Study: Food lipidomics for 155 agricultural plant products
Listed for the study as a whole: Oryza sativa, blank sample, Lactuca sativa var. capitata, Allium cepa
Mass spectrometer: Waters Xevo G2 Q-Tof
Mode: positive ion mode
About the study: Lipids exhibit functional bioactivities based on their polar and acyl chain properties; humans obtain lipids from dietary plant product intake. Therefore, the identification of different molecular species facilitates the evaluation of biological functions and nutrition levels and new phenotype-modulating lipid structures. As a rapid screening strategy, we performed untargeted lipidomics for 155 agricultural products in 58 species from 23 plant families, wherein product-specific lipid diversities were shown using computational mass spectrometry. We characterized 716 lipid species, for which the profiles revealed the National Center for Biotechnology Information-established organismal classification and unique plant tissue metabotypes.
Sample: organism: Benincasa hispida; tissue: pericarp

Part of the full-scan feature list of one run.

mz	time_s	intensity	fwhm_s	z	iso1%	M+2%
301.218	517	5.1e2	2	-	-	-
125.110	517	4.2e2	2	-	-	-
226.187	517	3.6e2	1	-	-	-
728.679	517	1.2e3	4	1	51	-
690.500	517	8.4e2	9	-	-	-
704.627	517	7.2e2	2	-	-	-
996.869	517	3.7e2	1	-	-	-
429.373	517	3.6e2	2	-	-	-
338.344	517	3.5e2	2	-	-	-
142.122	518	3.9e2	7	-	-	-
111.091	518	6.5e2	2	-	-	-
171.152	518	5.6e2	4	-	-	-
873.570	518	4.7e2	3	-	-	-
837.774	518	1.2e3	7	-	-	-
688.482	518	6.8e2	4	-	-	-
151.123	518	6.1e2	4	-	-	-
894.535	518	4.0e2	2	-	-	-
670.633	518	3.5e2	2	-	-	-
427.378	518	6.3e2	2	-	-	-
943.842	518	4.4e2	3	-	-	-
780.550	518	3.9e2	2	-	-	-
669.632	518	3.3e2	3	-	-	-
872.582	519	1.2e3	8	-	-	-
149.025	519	1.2e3	6	-	-	-
139.122	519	5.5e2	5	-	-	-
536.434	519	7.0e2	6	-	-	-
877.787	519	6.4e2	4	-	-	-
147.936	519	6.3e2	3	-	-	-
864.797	519	6.1e2	3	-	-	-
901.765	519	5.7e2	2	-	-	-
207.162	519	4.3e2	2	-	-	-
758.579	519	3.6e2	4	1	56	-
689.504	519	3.3e2	5	-	-	-
994.860	519	9.3e2	5	1	79	-
155.117	519	7.4e2	2	-	-	-
171.134	519	6.9e2	1	-	-	-
877.810	520	8.9e2	1	-	-	-
862.781	520	6.2e2	2	-	-	-
158.159	520	5.8e2	2	-	-	-
142.126	520	5.0e2	3	-	-	-
